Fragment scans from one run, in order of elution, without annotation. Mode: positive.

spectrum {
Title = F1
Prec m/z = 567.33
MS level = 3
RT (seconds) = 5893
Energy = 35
m/z (Th)|height
176.7280|88
197.2674|32
269.3488|257
359.0865|42
373.1133|56
419.6047|40
445.1012|43
463.1542|999
463.7693|65
}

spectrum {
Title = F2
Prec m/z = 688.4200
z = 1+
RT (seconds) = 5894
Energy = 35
m/z (Th)|height
463.2082|180
567.2198|781
671.2319|999
}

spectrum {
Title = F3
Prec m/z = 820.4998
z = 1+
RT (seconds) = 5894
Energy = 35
m/z (Th)|height
289.7543|32
329.2778|70
463.5516|55
476.8701|35
505.1218|67
520.7695|82
595.4717|91
611.2573|94
699.3845|571
803.2855|999
}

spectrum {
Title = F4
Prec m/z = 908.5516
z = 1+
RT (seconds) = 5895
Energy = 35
m/z (Th)|height
293.3032|38
295.2185|55
329.2577|32
339.6688|36
372.9492|35
395.1622|31
433.2090|63
445.3313|70
497.1924|36
519.8405|35
611.1417|48
627.3738|37
652.9064|67
664.8015|72
716.1167|31
765.5659|53
785.7103|84
787.4332|502
873.9997|41
890.4443|48
891.3300|999
891.9796|35
}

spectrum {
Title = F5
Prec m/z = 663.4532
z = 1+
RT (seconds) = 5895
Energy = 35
m/z (Th)|height
495.2521|51
551.3542|436
607.3084|999
644.8389|41
}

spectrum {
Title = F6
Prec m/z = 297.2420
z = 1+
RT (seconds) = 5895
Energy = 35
m/z (Th)|height
139.1015|42
197.0841|154
211.0712|46
221.1645|35
239.1318|353
241.2380|118
243.1093|31
261.2905|35
279.1814|999
281.1767|89
}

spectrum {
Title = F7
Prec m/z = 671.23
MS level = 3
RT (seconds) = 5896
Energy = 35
m/z (Th)|height
221.2175|37
309.1488|44
357.0874|34
461.4916|37
463.3531|196
567.2597|999
}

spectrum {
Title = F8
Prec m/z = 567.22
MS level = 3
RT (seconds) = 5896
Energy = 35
m/z (Th)|height
176.8074|35
207.1335|189
359.2106|138
375.1533|94
462.7338|302
463.3539|999
}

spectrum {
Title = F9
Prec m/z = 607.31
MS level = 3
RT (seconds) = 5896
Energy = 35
m/z (Th)|height
495.4430|239
551.2668|999
}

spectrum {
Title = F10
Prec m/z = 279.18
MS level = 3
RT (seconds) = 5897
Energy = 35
m/z (Th)|height
80.8193|52
96.8580|202
107.0822|44
109.1057|82
122.6659|186
125.1547|108
130.9918|142
135.0525|104
175.3241|234
179.2270|44
183.2855|97
195.2168|140
197.2787|258
201.4284|89
203.0984|165
205.3359|145
221.1784|999
234.7475|84
237.1315|296
243.1345|204
251.4533|82
261.1404|276
}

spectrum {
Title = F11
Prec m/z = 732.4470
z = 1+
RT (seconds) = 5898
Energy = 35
m/z (Th)|height
507.1769|88
611.2464|627
715.2383|999
}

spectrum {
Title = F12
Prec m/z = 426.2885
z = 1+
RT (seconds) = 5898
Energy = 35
m/z (Th)|height
127.1655|58
155.1646|56
201.2068|33
203.0710|122
211.1454|41
245.2368|63
281.1899|208
289.3015|59
312.0728|57
327.8393|139
338.0278|62
339.2779|148
345.3613|63
352.6651|76
353.3304|51
357.4349|56
372.1616|32
385.1240|87
394.3512|123
407.7157|625
408.3274|999
409.3080|70
}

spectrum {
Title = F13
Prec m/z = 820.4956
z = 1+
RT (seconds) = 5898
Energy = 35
m/z (Th)|height
463.1774|63
477.3377|73
595.1773|93
655.4252|56
699.3589|774
701.6636|36
715.4338|42
759.4370|37
785.3627|76
803.3205|999
}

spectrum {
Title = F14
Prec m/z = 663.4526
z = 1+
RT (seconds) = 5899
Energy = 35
m/z (Th)|height
495.4212|60
551.3273|375
607.3977|999
}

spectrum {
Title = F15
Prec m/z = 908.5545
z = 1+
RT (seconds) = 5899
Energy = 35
m/z (Th)|height
329.2782|220
397.4234|78
429.0371|123
463.1625|69
477.2282|99
520.9444|56
653.4069|47
683.4758|42
699.2630|83
742.9968|55
772.5126|61
785.5795|36
787.3389|749
819.5923|81
828.1001|34
891.3162|999
}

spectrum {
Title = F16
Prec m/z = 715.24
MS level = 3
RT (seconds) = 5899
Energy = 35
m/z (Th)|height
265.4591|56
311.1667|67
429.0553|96
433.1789|39
507.3204|286
611.2867|999
631.5168|69
697.2764|78
}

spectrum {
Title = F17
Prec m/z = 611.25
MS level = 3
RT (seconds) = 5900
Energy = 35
m/z (Th)|height
278.7808|85
297.3174|52
327.2562|180
357.4458|85
373.2888|192
507.2490|999
}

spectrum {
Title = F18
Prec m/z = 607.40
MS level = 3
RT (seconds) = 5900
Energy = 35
m/z (Th)|height
495.4480|418
551.3419|999
}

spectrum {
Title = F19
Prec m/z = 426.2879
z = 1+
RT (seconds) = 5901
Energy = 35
m/z (Th)|height
123.1428|167
156.8369|82
205.1055|86
245.0908|148
278.1886|76
281.2889|340
282.0378|145
340.1064|340
341.2221|92
357.4244|79
372.6554|80
382.0332|112
383.2209|153
385.2791|102
387.3678|79
390.1520|185
391.0531|607
392.9848|140
394.9327|105
407.6789|589
408.3478|999
409.0583|228
}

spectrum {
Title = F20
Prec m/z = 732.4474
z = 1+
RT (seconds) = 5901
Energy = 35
m/z (Th)|height
507.2904|35
610.6638|39
611.3171|647
715.1996|999
}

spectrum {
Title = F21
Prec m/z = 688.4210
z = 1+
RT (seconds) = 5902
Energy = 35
m/z (Th)|height
265.2090|34
463.3725|84
464.3264|37
567.1843|672
568.1754|675
671.3068|999
672.2666|967
}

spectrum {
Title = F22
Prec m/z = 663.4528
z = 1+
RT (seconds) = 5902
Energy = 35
m/z (Th)|height
495.2490|70
551.2764|553
607.3378|999
645.8422|32
}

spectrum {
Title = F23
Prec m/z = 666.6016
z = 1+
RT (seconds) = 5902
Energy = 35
m/z (Th)|height
239.1745|80
316.8531|173
339.2556|58
369.2665|309
371.3116|102
436.4423|205
562.4158|98
586.5162|126
588.8973|75
595.9470|100
599.5087|47
610.3093|999
613.1260|52
622.9665|209
638.6753|123
648.5386|623
649.6951|568
651.3012|239
}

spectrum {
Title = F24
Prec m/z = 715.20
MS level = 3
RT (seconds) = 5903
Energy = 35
m/z (Th)|height
463.4126|41
507.3776|73
609.4534|49
611.2844|999
651.3658|46
684.5559|64
}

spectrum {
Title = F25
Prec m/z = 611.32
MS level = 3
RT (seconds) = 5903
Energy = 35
m/z (Th)|height
225.1826|71
251.1423|45
373.2715|84
416.9124|100
505.1769|79
507.3056|999
}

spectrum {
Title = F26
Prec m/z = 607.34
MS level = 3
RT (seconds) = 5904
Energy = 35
m/z (Th)|height
495.3391|274
551.3784|999
}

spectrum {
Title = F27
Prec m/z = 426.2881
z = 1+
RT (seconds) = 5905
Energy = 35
m/z (Th)|height
150.1257|115
175.1109|68
181.1793|65
225.2827|94
268.1778|65
281.1408|327
282.3345|170
314.9470|68
320.2683|73
338.1901|58
359.2374|89
378.2514|110
382.3567|228
385.1051|218
386.8048|70
390.2987|151
391.1029|83
395.0484|361
396.2035|136
407.4512|423
408.3522|999
409.2782|445
}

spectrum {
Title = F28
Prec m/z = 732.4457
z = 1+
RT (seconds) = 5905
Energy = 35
m/z (Th)|height
313.0065|41
329.3255|86
507.0866|101
523.6467|56
584.1888|56
609.4174|69
611.2595|601
682.7678|36
715.2748|999
}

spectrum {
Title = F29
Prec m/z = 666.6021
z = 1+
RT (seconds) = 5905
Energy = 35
m/z (Th)|height
363.4031|123
367.1167|143
395.2299|221
516.6617|401
554.0401|317
579.2449|222
609.2902|175
630.4336|378
638.1773|200
642.2036|132
649.5061|999
}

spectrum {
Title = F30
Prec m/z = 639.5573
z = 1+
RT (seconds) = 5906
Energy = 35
m/z (Th)|height
369.0707|182
371.2818|182
387.4023|254
389.2676|999
406.9097|293
417.1280|131
425.2876|73
487.1373|68
493.1923|145
495.6067|225
525.0016|215
528.0684|78
536.3300|86
537.1119|81
581.3948|103
593.5103|67
598.0588|154
603.7314|110
607.0678|88
611.6110|237
621.3350|883
622.2661|141
}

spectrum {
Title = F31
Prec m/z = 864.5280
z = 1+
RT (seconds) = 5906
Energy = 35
m/z (Th)|height
329.3790|111
418.9072|42
477.1532|109
638.8969|55
653.3626|39
699.2938|79
743.2861|489
803.2736|59
847.3391|999
}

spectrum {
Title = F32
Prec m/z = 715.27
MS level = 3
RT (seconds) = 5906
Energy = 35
m/z (Th)|height
267.3591|40
313.0155|34
330.9948|40
357.2995|36
477.2521|57
479.2765|34
507.3716|369
611.3066|999
}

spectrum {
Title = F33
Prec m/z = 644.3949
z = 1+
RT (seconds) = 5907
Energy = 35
m/z (Th)|height
419.1415|69
523.2397|497
627.1692|999
}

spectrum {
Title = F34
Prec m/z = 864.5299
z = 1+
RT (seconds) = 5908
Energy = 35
m/z (Th)|height
329.2369|94
639.1171|50
654.3962|36
699.5834|85
742.8568|67
743.4735|306
847.3002|999
}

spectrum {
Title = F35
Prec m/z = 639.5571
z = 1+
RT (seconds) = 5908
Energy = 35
m/z (Th)|height
191.0239|53
218.8307|171
297.9799|116
328.1588|79
369.2841|87
371.2786|463
387.2667|87
389.3080|999
406.4419|56
407.0451|412
446.8992|83
453.2382|53
506.8954|53
525.4868|215
567.2019|66
594.3209|213
595.5668|195
611.0182|53
611.6864|145
620.7186|74
621.5700|853
622.6398|294
}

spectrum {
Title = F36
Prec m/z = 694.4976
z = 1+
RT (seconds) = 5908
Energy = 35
m/z (Th)|height
607.3755|55
663.3914|999
676.0250|33
}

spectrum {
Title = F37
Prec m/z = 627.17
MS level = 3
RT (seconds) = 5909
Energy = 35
m/z (Th)|height
312.9838|41
315.0491|82
419.2520|457
523.1642|999
}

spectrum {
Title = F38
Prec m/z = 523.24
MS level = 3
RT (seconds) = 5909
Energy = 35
m/z (Th)|height
268.9622|60
315.3046|107
417.2069|53
419.1570|999
}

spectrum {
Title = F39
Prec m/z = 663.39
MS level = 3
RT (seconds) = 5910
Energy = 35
m/z (Th)|height
495.2061|55
551.3116|387
607.4018|999
}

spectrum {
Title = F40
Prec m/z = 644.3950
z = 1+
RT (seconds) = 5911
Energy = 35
m/z (Th)|height
418.8951|47
419.5109|37
523.2209|619
627.2140|999
}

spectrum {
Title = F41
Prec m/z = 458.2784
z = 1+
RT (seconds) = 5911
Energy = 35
m/z (Th)|height
205.0319|184
207.2526|217
249.2525|103
260.0193|82
312.2370|181
313.1256|84
373.9573|59
386.8696|88
389.0262|72
391.1673|122
395.3294|65
399.2951|105
404.9893|75
409.1864|474
412.2843|131
422.2503|119
423.4479|179
426.1305|182
426.9854|67
439.2166|196
440.3355|999
441.4041|279
}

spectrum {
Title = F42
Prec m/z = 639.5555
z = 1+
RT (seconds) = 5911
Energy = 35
m/z (Th)|height
249.2488|97
316.0182|151
353.1660|63
369.6782|86
371.7079|69
389.2783|999
397.2084|162
406.9178|385
431.4150|53
492.5355|98
499.4475|66
515.4637|212
534.8548|171
540.9251|79
561.3740|72
572.3828|46
582.5384|65
586.5446|95
591.7416|356
611.6421|345
621.6703|708
622.2804|62
}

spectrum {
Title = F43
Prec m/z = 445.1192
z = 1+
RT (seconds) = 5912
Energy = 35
m/z (Th)|height
341.1367|137
426.3448|32
427.2739|43
429.0211|999
}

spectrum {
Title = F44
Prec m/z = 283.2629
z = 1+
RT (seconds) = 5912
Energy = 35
m/z (Th)|height
95.0059|49
101.0033|46
106.9612|31
111.0019|33
114.9206|45
121.0734|103
122.9362|41
127.0748|36
135.0365|200
151.1246|60
155.0155|53
163.0109|52
169.0027|37
208.0557|35
213.1830|79
219.2147|39
225.1352|172
247.2469|388
265.2495|999
266.2209|70
}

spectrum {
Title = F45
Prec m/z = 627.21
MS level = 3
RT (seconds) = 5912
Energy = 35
m/z (Th)|height
315.2825|34
386.4825|42
419.3130|525
435.2661|39
458.9431|47
523.1992|999
583.3994|56
}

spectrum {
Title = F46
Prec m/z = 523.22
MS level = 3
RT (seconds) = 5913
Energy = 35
m/z (Th)|height
315.2162|67
417.2121|41
419.1511|999
}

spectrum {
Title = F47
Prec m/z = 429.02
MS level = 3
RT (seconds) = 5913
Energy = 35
m/z (Th)|height
341.1003|999
358.8651|105
}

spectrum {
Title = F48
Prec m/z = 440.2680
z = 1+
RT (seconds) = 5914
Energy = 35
m/z (Th)|height
159.1330|85
185.1678|106
217.0101|96
249.2734|93
251.0918|111
263.1851|155
273.3052|116
281.1258|158
339.3520|117
353.2955|229
355.3842|99
370.9267|84
373.2525|241
386.8322|193
391.2879|87
397.4552|101
404.3073|176
404.9395|174
409.3559|168
421.4734|335
422.3187|999
423.3936|211
}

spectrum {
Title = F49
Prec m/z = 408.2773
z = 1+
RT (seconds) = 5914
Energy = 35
m/z (Th)|height
185.1485|242
207.1245|107
212.1191|145
239.0677|365
243.1425|159
266.2114|130
281.2329|247
295.1934|206
320.1035|136
334.2288|131
336.9568|131
341.3627|706
355.1959|247
357.8793|251
359.1698|270
361.7455|112
363.2382|437
366.3176|127
373.0814|140
377.4521|450
390.2216|999
391.0782|962
}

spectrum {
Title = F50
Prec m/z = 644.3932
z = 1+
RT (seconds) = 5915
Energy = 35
m/z (Th)|height
419.2680|92
523.2448|581
627.2359|999
}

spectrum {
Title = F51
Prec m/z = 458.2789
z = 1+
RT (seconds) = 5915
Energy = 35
m/z (Th)|height
137.0638|78
147.1106|59
218.9757|56
252.9931|91
296.1104|170
301.7916|54
322.1152|69
333.1752|60
335.3523|98
344.0854|228
355.2000|95
356.9353|83
380.3639|90
391.3277|205
402.2838|100
408.1971|64
408.9394|166
412.4339|72
423.2373|88
426.3295|118
439.8871|999
441.2703|642
}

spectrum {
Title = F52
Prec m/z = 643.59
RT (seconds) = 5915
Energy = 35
m/z (Th)|height
249.1883|226
268.9451|194
329.0840|399
331.2455|214
361.2538|167
402.2139|233
437.3320|214
486.1987|283
502.8956|574
530.1505|354
555.8451|224
565.4401|223
576.3588|426
577.3095|330
585.9425|369
588.5015|333
594.6144|639
599.3487|466
609.2968|286
612.4415|321
626.2155|999
634.9985|449
}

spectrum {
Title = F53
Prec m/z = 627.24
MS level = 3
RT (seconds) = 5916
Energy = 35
m/z (Th)|height
419.2318|341
459.3251|61
523.2317|999
}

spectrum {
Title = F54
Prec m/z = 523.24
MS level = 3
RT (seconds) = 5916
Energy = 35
m/z (Th)|height
255.1547|31
315.1490|115
419.2558|999
}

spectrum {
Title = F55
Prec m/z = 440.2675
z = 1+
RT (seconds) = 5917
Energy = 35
m/z (Th)|height
218.9296|73
297.2021|65
339.1761|65
343.2609|54
349.2647|45
353.4020|160
383.1921|162
385.9671|93
387.1554|69
403.8592|167
409.2936|73
422.1693|999
423.0761|178
}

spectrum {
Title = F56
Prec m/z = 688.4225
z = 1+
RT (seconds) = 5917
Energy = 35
m/z (Th)|height
463.2688|199
567.2075|999
670.5322|72
671.2587|960
}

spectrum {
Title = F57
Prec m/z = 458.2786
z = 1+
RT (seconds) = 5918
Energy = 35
m/z (Th)|height
175.0787|158
207.0186|338
224.1193|65
237.1094|150
271.2543|316
281.2087|59
285.1062|169
304.2433|150
346.8380|79
351.1937|195
356.3513|66
405.2835|493
408.9916|340
414.4751|91
417.1263|137
422.5093|223
423.4603|553
427.2382|176
439.3910|327
440.2414|716
441.3277|999
443.3582|183
}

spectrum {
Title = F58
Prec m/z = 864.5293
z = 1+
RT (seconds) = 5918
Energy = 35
m/z (Th)|height
477.2959|127
582.8014|68
609.2685|36
639.2504|39
655.4199|40
699.7833|45
743.2866|568
796.3825|33
829.2371|36
847.2504|999
}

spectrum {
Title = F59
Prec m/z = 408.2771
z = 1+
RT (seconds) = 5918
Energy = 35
m/z (Th)|height
150.9655|75
156.9020|145
191.0716|293
239.2444|170
257.0979|54
273.2526|104
277.2762|170
280.8000|482
287.0156|58
305.0864|130
308.2955|48
323.7426|119
327.2347|154
341.2997|513
354.7603|135
355.3749|165
359.3858|42
363.9526|180
372.7750|758
377.2358|493
390.2596|999
391.1230|368
}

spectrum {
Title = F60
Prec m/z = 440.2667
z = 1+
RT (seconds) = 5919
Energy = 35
m/z (Th)|height
131.0815|73
140.8706|84
143.1515|208
233.1260|64
237.9551|75
270.0184|148
271.0314|76
277.2742|160
302.2581|110
305.2618|62
334.0031|80
346.3578|190
357.3831|77
369.4259|85
380.2587|77
386.9651|121
391.4741|66
404.9087|250
409.2879|126
422.2851|999
423.1185|74
425.2770|78
}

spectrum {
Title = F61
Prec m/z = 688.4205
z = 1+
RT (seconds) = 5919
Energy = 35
m/z (Th)|height
383.3628|36
463.3100|111
567.1843|774
669.7601|55
671.1794|999
}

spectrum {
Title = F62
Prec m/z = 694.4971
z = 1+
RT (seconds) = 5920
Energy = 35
m/z (Th)|height
663.3777|999
}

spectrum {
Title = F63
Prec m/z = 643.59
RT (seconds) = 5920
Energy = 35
m/z (Th)|height
360.0547|189
371.0813|71
372.0305|276
373.3546|143
391.8744|430
407.2650|302
446.0621|283
459.9388|194
479.3055|160
485.6887|59
507.4593|122
525.5617|101
555.1183|155
558.6790|160
569.3433|403
584.5444|332
589.7525|207
598.1381|373
607.7684|570
612.4277|291
625.5837|999
626.6616|86
}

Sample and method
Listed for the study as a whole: food metagenome, blank sample
Instrument: LTQ-FT (Thermo Fisher Scientific)
Sample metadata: food: Yogurt; organism: food metagenome
Title: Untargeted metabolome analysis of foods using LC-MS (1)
